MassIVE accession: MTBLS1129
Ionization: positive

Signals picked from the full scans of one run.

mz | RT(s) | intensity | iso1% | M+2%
502.218 | 158 | 7.6e3 | 77 | -
565.925 | 158 | 7.2e3 | - | -
677.211 | 158 | 7.0e3 | - | -
646.487 | 158 | 7.0e3 | - | -
789.917 | 158 | 5.9e3 | 64 | -
948.090 | 158 | 5.6e3 | - | -
678.074 | 158 | 5.2e3 | - | -
118.065 | 158 | 5.1e3 | - | -
754.066 | 158 | 5.0e3 | 110 | -
566.179 | 158 | 5.0e3 | - | -
947.891 | 158 | 4.2e3 | - | -
948.290 | 158 | 4.1e3 | - | -
593.060 | 159 | 1.3e4 | - | -
790.080 | 159 | 1.2e4 | 120 | -
789.905 | 159 | 4.9e3 | 77 | -
677.781 | 159 | 1.4e4 | - | -
371.224 | 159 | 1.1e4 | 20 | -
388.253 | 160 | 2.6e4 | 15 | -
571.095 | 160 | 5.3e3 | - | -
371.228 | 160 | 1.4e4 | 16 | -
571.298 | 160 | 5.2e3 | - | -
694.013 | 160 | 5.0e3 | - | -
231.904 | 160 | 4.9e3 | - | -
362.242 | 160 | 4.2e3 | - | -
667.096 | 160 | 1.8e4 | - | -
666.841 | 160 | 1.3e4 | 101 | -
667.597 | 160 | 6.3e3 | - | -
239.966 | 160 | 6.1e3 | - | -
571.101 | 160 | 5.4e3 | - | -
889.115 | 160 | 4.0e3 | - | -
236.070 | 160 | 3.9e3 | - | -
255.945 | 161 | 1.2e4 | - | -
699.361 | 161 | 9.7e3 | 42 | -
699.102 | 161 | 6.5e3 | 121 | -
624.187 | 161 | 5.2e3 | - | -
728.218 | 161 | 7.5e3 | - | -
728.044 | 161 | 6.3e3 | 106 | -
624.331 | 161 | 5.1e3 | - | -
624.473 | 161 | 4.2e3 | - | -
272.183 | 161 | 1.6e4 | - | -
377.145 | 161 | 1.5e4 | - | -
399.126 | 161 | 5.5e3 | - | -
814.915 | 161 | 5.3e3 | 68 | -
544.614 | 161 | 4.9e3 | - | -
336.191 | 161 | 4.5e3 | - | -
543.617 | 161 | 3.0e4 | 82 | -
272.186 | 161 | 1.8e4 | - | -
147.091 | 161 | 1.3e4 | 11 | -
417.453 | 161 | 8.8e3 | 45 | -
215.125 | 161 | 8.8e3 | - | -
695.364 | 161 | 7.6e3 | - | -
810.926 | 161 | 6.4e3 | - | -
695.223 | 161 | 6.0e3 | - | -
556.264 | 161 | 6.0e3 | 95 | -
695.507 | 161 | 5.7e3 | - | -
695.655 | 161 | 4.9e3 | - | -
810.757 | 161 | 4.1e3 | 128 | -
811.257 | 161 | 4.0e3 | - | -
695.081 | 162 | 5.3e3 | - | -
792.993 | 162 | 4.4e3 | - | -
126.995 | 162 | 4.0e3 | - | -
777.633 | 162 | 2.5e4 | 151 | -
778.390 | 162 | 1.9e4 | - | -
787.369 | 162 | 8.2e3 | 53 | -
830.399 | 162 | 6.6e3 | - | -
793.184 | 162 | 6.1e3 | - | -
830.200 | 162 | 6.0e3 | - | -
830.596 | 162 | 5.7e3 | - | -
793.384 | 162 | 5.3e3 | - | -
787.117 | 162 | 4.8e3 | 125 | -
630.100 | 162 | 4.4e3 | - | -
504.585 | 162 | 4.3e3 | - | -
541.287 | 162 | 4.2e3 | 53 | -
759.374 | 162 | 3.3e4 | - | -
948.465 | 162 | 3.3e4 | 11 | -
948.215 | 162 | 2.8e4 | 94 | -
758.574 | 162 | 2.7e4 | 60 | -
948.960 | 162 | 1.6e4 | - | -
766.561 | 162 | 1.5e4 | - | -
766.364 | 162 | 1.4e4 | 15 | -
947.963 | 162 | 1.2e4 | - | -
766.963 | 162 | 7.0e3 | - | -
766.161 | 162 | 6.1e3 | 66 | -
957.700 | 162 | 5.6e3 | 87 | -
774.152 | 162 | 5.0e3 | - | -
330.204 | 162 | 4.9e3 | - | -
638.805 | 162 | 3.9e3 | 92 | -
763.568 | 162 | 3.9e3 | - | -
766.760 | 163 | 1.3e4 | - | -
346.198 | 163 | 4.4e3 | - | -
129.979 | 163 | 3.9e3 | - | -
736.164 | 164 | 1.2e4 | - | -
735.966 | 164 | 1.0e4 | - | -
736.370 | 164 | 8.8e3 | - | -
919.949 | 164 | 6.2e3 | - | -
736.567 | 164 | 5.3e3 | - | -
919.703 | 164 | 5.3e3 | 86 | -
735.766 | 164 | 5.2e3 | 49 | -
622.799 | 164 | 5.0e3 | 79 | -
413.882 | 165 | 6.6e3 | 69 | -
478.490 | 165 | 6.5e3 | - | -
721.957 | 165 | 6.3e3 | - | -
478.237 | 165 | 6.0e3 | 74 | -
722.158 | 165 | 4.3e3 | - | -
432.280 | 165 | 3.1e4 | 16 | -
184.074 | 165 | 2.9e4 | - | -
437.235 | 165 | 2.8e4 | 19 | -
300.199 | 165 | 1.9e4 | 35 | -
538.785 | 165 | 1.6e4 | - | -
538.530 | 165 | 1.3e4 | 79 | -
415.252 | 165 | 9.6e3 | - | -
183.068 | 165 | 5.4e3 | - | -
431.230 | 165 | 4.8e3 | - | -
431.031 | 165 | 4.5e3 | - | -
431.432 | 165 | 4.1e3 | - | -
263.138 | 166 | 5.4e3 | - | -
257.979 | 166 | 4.5e3 | - | -
526.069 | 166 | 7.1e3 | - | -
360.235 | 166 | 5.4e3 | - | -
657.079 | 166 | 4.9e3 | - | -
688.772 | 166 | 4.1e3 | - | -
255.945 | 166 | 1.1e4 | - | -
343.128 | 166 | 8.9e3 | - | -
525.866 | 166 | 7.3e3 | - | -
525.665 | 166 | 5.2e3 | - | -
147.034 | 166 | 4.5e3 | - | -
526.272 | 166 | 4.0e3 | - | -
544.626 | 167 | 9.8e3 | 97 | -
397.228 | 167 | 9.0e3 | 44 | -
118.122 | 167 | 5.4e3 | - | -
248.223 | 167 | 1.7e4 | 15 | -
255.942 | 167 | 1.2e4 | - | -
167.549 | 167 | 4.8e3 | - | -
465.966 | 167 | 4.1e3 | 42 | -
911.946 | 167 | 8.8e3 | 93 | -
441.788 | 167 | 8.6e3 | 54 | -
882.562 | 167 | 6.2e3 | 47 | -
442.925 | 167 | 5.5e3 | 69 | -
328.223 | 167 | 1.4e4 | 17 | -
239.966 | 167 | 6.6e3 | - | -
126.993 | 168 | 4.3e3 | - | -
501.286 | 168 | 9.4e3 | 50 | -
305.151 | 168 | 7.3e3 | 39 | -
462.257 | 168 | 4.9e3 | - | -
555.362 | 168 | 4.7e3 | 31 | -
126.989 | 168 | 4.4e3 | - | -
609.292 | 168 | 7.5e3 | 61 | -
433.983 | 169 | 2.2e4 | 47 | -
243.133 | 169 | 7.3e3 | - | -
590.957 | 169 | 7.2e3 | 91 | -
866.950 | 169 | 4.1e3 | 107 | -
434.232 | 169 | 2.0e4 | - | -
429.479 | 169 | 1.1e4 | 47 | -
429.731 | 169 | 1.0e4 | - | -
469.259 | 169 | 8.1e3 | - | -
443.720 | 169 | 7.2e3 | - | -
443.469 | 169 | 6.8e3 | 49 | -
476.305 | 170 | 2.4e4 | 19 | -
481.262 | 170 | 1.8e4 | 17 | -
459.280 | 170 | 4.0e3 | - | -
279.092 | 171 | 7.0e3 | - | -
118.122 | 171 | 5.4e3 | - | -
307.481 | 171 | 1.4e4 | 25 | -
431.999 | 171 | 6.5e3 | 20 | -
235.181 | 171 | 6.4e3 | - | -
451.992 | 171 | 5.9e3 | - | -
451.746 | 171 | 5.9e3 | 59 | -
601.981 | 171 | 3.9e3 | 139 | -
139.987 | 172 | 4.9e3 | - | -
433.942 | 172 | 1.0e4 | 48 | -
578.256 | 172 | 6.7e3 | 86 | -
434.194 | 172 | 7.9e3 | 31 | -
847.895 | 172 | 6.0e3 | 95 | -
625.664 | 172 | 1.7e4 | 105 | -
470.252 | 172 | 1.0e4 | - | -
402.688 | 172 | 9.6e3 | 40 | -
474.908 | 172 | 8.5e3 | - | -
785.392 | 172 | 7.4e3 | 85 | -
479.239 | 172 | 5.6e3 | - | -
478.989 | 172 | 5.6e3 | 48 | -
638.315 | 172 | 4.3e3 | 81 | -
393.955 | 173 | 1.3e4 | - | -
402.939 | 173 | 9.3e3 | - | -
536.581 | 173 | 7.5e3 | 86 | -
360.188 | 173 | 6.0e3 | 62 | -
539.777 | 173 | 4.0e3 | 57 | -
454.239 | 173 | 3.8e3 | - | -
407.456 | 174 | 5.8e3 | - | -
445.259 | 174 | 4.2e3 | - | -
257.979 | 174 | 4.2e3 | - | -
218.977 | 174 | 4.1e3 | - | -
520.332 | 175 | 1.7e4 | - | -
525.286 | 175 | 1.1e4 | - | -
272.933 | 175 | 7.7e3 | - | -
591.787 | 175 | 6.8e3 | 55 | -
572.814 | 176 | 1.7e4 | 21 | -
583.802 | 176 | 6.3e3 | 59 | -
483.760 | 176 | 5.7e3 | 60 | -
471.261 | 176 | 4.9e3 | - | -
471.015 | 176 | 4.1e3 | - | -
394.860 | 176 | 8.5e3 | 54 | -
185.115 | 176 | 4.4e3 | - | -
532.618 | 176 | 1.2e4 | 82 | -
564.320 | 176 | 9.3e3 | 72 | -
123.040 | 177 | 1.3e4 | - | -
147.034 | 177 | 4.7e3 | - | -
218.974 | 177 | 4.3e3 | - | -
400.242 | 177 | 1.2e4 | 60 | -
599.853 | 177 | 7.0e3 | 29 | -
610.850 | 177 | 5.9e3 | 72 | -
600.347 | 177 | 5.7e3 | 36 | -
514.803 | 177 | 5.3e3 | 59 | -
362.208 | 177 | 3.9e3 | 33 | -
448.213 | 177 | 3.4e4 | 65 | -
671.814 | 177 | 8.8e3 | 74 | -
239.966 | 177 | 6.8e3 | - | -
460.858 | 177 | 5.3e3 | 92 | -
255.945 | 178 | 1.2e4 | - | -
654.567 | 178 | 5.4e3 | - | -
571.330 | 178 | 4.1e3 | 50 | -
257.975 | 178 | 4.2e3 | - | -
564.356 | 178 | 1.1e4 | 25 | -
569.313 | 178 | 7.5e3 | - | -
276.126 | 179 | 2.0e4 | 19 | -
374.228 | 179 | 4.6e3 | - | -
459.231 | 179 | 1.1e4 | 51 | -
459.479 | 179 | 1.1e4 | - | -
612.328 | 179 | 1.1e4 | - | -
611.970 | 179 | 4.1e3 | - | -
257.979 | 180 | 4.0e3 | - | -
183.184 | 180 | 1.8e4 | 12 | -
783.355 | 181 | 4.7e3 | 90 | -
88.953 | 181 | 2.1e4 | - | -
316.056 | 181 | 1.8e4 | - | -
151.035 | 181 | 8.9e3 | - | -
231.907 | 181 | 8.6e3 | - | -
318.876 | 181 | 8.0e3 | - | -
280.098 | 181 | 7.6e3 | - | -
100.112 | 181 | 7.1e3 | - | -
120.080 | 181 | 5.5e3 | - | -
77.039 | 181 | 4.1e3 | - | -
167.012 | 181 | 1.6e4 | - | -
273.951 | 181 | 5.0e3 | - | -
257.975 | 181 | 4.0e3 | - | -
226.105 | 182 | 1.0e4 | - | -
151.058 | 182 | 9.2e3 | 14 | -
608.382 | 182 | 8.7e3 | - | -
301.106 | 182 | 6.4e3 | - | -
204.122 | 182 | 5.6e3 | - | -
613.336 | 182 | 4.3e3 | - | -
283.096 | 183 | 1.2e4 | - | -
186.112 | 183 | 9.7e3 | - | -
930.150 | 183 | 4.3e3 | - | -
360.213 | 184 | 4.3e3 | - | -
930.302 | 184 | 4.0e3 | - | -
539.790 | 184 | 5.0e3 | 80 | -
251.023 | 185 | 8.7e3 | - | -
491.730 | 185 | 6.5e3 | 48 | -
558.277 | 185 | 4.9e3 | 80 | -
205.016 | 185 | 4.9e3 | - | -
334.975 | 185 | 4.1e3 | - | -
481.235 | 185 | 1.2e4 | 73 | -
251.019 | 185 | 8.7e3 | - | -
246.042 | 185 | 5.8e3 | - | -
556.990 | 185 | 4.8e3 | 98 | -
627.329 | 185 | 4.1e3 | 107 | -
336.166 | 185 | 2.8e4 | 19 | -
140.998 | 185 | 6.6e3 | - | -
652.410 | 185 | 6.1e3 | 29 | -
505.590 | 186 | 6.5e3 | 71 | -
423.572 | 186 | 4.1e3 | 68 | -
272.936 | 186 | 7.6e3 | - | -
442.755 | 186 | 6.8e3 | 50 | -
443.007 | 186 | 4.8e3 | 28 | -
243.206 | 187 | 1.6e4 | - | -
726.341 | 187 | 1.2e4 | 70 | -
141.958 | 187 | 7.4e3 | - | -
548.058 | 187 | 4.0e3 | - | -
497.212 | 187 | 4.0e3 | 78 | -
257.975 | 187 | 4.1e3 | - | -
506.265 | 187 | 5.2e3 | 53 | -
326.826 | 187 | 4.8e3 | - | -
273.166 | 189 | 1.5e4 | 13 | -
713.421 | 189 | 6.8e3 | - | -
713.686 | 189 | 2.1e4 | 105 | -
545.005 | 189 | 5.2e3 | 84 | -
357.214 | 189 | 4.0e3 | - | -
229.139 | 189 | 1.6e4 | 13 | -
217.107 | 189 | 9.0e3 | - | -
559.344 | 189 | 6.4e3 | - | -
545.253 | 189 | 5.7e3 | 42 | -
217.104 | 190 | 8.7e3 | - | -
460.252 | 190 | 5.8e3 | - | -
220.096 | 190 | 5.2e3 | - | -
184.003 | 190 | 1.3e4 | - | -
182.435 | 190 | 1.2e4 | - | -
204.105 | 190 | 2.6e4 | 11 | -
187.078 | 190 | 5.0e3 | - | -
241.105 | 191 | 7.0e3 | - | -
612.880 | 191 | 6.1e3 | 70 | -
120.080 | 191 | 1.3e4 | - | -
192.100 | 191 | 1.2e4 | - | -
238.105 | 191 | 9.7e3 | - | -
147.536 | 191 | 8.6e3 | - | -
138.530 | 191 | 6.1e3 | - | -
317.079 | 191 | 5.8e3 | - | -
286.227 | 192 | 2.3e4 | 38 | -
188.069 | 193 | 5.2e3 | - | -
199.188 | 194 | 4.5e3 | - | -
126.990 | 194 | 4.6e3 | - | -
272.936 | 195 | 8.2e3 | - | -
174.127 | 195 | 3.9e3 | - | -
622.343 | 196 | 9.5e3 | 66 | -
232.169 | 196 | 5.6e3 | - | -
427.885 | 196 | 4.8e3 | 70 | -
633.339 | 196 | 4.7e3 | - | -
641.327 | 196 | 4.4e3 | - | -
259.203 | 196 | 2.2e4 | 15 | -
203.063 | 196 | 9.7e3 | 15 | -
374.258 | 196 | 5.7e3 | - | -
151.034 | 197 | 5.2e3 | - | -
553.782 | 197 | 1.6e4 | 34 | -
553.532 | 197 | 1.3e4 | 90 | -
149.044 | 197 | 6.3e3 | - | -
256.168 | 197 | 5.3e3 | - | -
737.705 | 197 | 5.6e3 | 137 | -
257.975 | 198 | 4.0e3 | - | -
299.109 | 198 | 2.4e4 | 12 | -
471.940 | 198 | 5.4e3 | 84 | -
315.077 | 198 | 4.1e3 | - | -
406.653 | 198 | 1.1e4 | 39 | -
914.268 | 199 | 7.5e3 | - | -
912.496 | 199 | 4.7e3 | - | -
682.709 | 199 | 3.1e4 | - | -
682.879 | 199 | 2.6e4 | - | -
910.276 | 199 | 2.4e4 | - | -
910.385 | 199 | 1.5e4 | - | -
914.152 | 199 | 7.3e3 | - | -
914.383 | 199 | 5.8e3 | - | -
748.141 | 199 | 5.6e3 | - | -
914.497 | 199 | 4.7e3 | - | -
819.550 | 199 | 1.4e4 | - | -
745.134 | 199 | 1.4e4 | - | -
906.008 | 199 | 8.4e3 | - | -
767.014 | 199 | 6.6e3 | - | -
285.131 | 199 | 5.7e3 | - | -
910.608 | 199 | 5.1e3 | - | -
830.929 | 199 | 5.0e3 | - | -
846.171 | 200 | 2.7e4 | - | -
769.524 | 200 | 2.1e4 | - | -
185.114 | 200 | 1.8e4 | - | -
830.595 | 200 | 1.3e4 | - | -
766.704 | 200 | 1.2e4 | - | -
766.857 | 200 | 1.1e4 | - | -
769.704 | 200 | 7.6e3 | - | -
664.679 | 200 | 5.4e3 | - | -
845.968 | 200 | 3.3e4 | - | -
705.392 | 200 | 2.6e4 | - | -
996.510 | 200 | 5.7e3 | - | -
664.812 | 200 | 4.3e3 | - | -
830.428 | 200 | 1.0e4 | - | -
772.695 | 200 | 5.1e3 | - | -
255.942 | 201 | 1.1e4 | - | -
240.150 | 201 | 1.9e4 | - | -
939.740 | 201 | 1.5e4 | 131 | -
664.750 | 201 | 4.2e3 | - | -
939.966 | 201 | 2.0e4 | - | -
939.851 | 201 | 1.7e4 | 96 | -
846.374 | 201 | 1.3e4 | - | -
536.281 | 201 | 8.9e3 | 56 | -
243.088 | 201 | 4.1e3 | - | -
940.293 | 202 | 1.2e4 | - | -
630.593 | 202 | 3.9e3 | - | -
594.544 | 202 | 1.4e4 | - | -
594.296 | 202 | 1.2e4 | 79 | -
792.064 | 202 | 4.3e3 | 146 | -
940.404 | 202 | 6.5e3 | - | -
595.046 | 202 | 4.9e3 | - | -
940.520 | 202 | 4.7e3 | - | -
942.892 | 202 | 4.5e3 | - | -
998.811 | 203 | 6.7e3 | - | -
942.403 | 203 | 5.2e3 | - | -
830.962 | 203 | 7.9e3 | - | -
726.911 | 203 | 7.1e3 | - | -
655.959 | 203 | 6.9e3 | - | -
923.177 | 203 | 5.7e3 | - | -
566.566 | 203 | 5.5e3 | - | -
566.315 | 203 | 4.6e3 | 98 | -
726.662 | 203 | 4.5e3 | 131 | -
692.216 | 204 | 2.6e4 | - | -
922.839 | 204 | 2.3e4 | - | -
755.327 | 204 | 2.0e4 | - | -
830.861 | 204 | 1.4e4 | - | -
692.388 | 204 | 1.3e4 | - | -
755.510 | 204 | 7.3e3 | - | -
926.836 | 204 | 6.5e3 | - | -
926.721 | 204 | 6.3e3 | - | -
926.951 | 204 | 6.3e3 | - | -
726.917 | 204 | 6.3e3 | 47 | -
656.158 | 204 | 5.8e3 | - | -
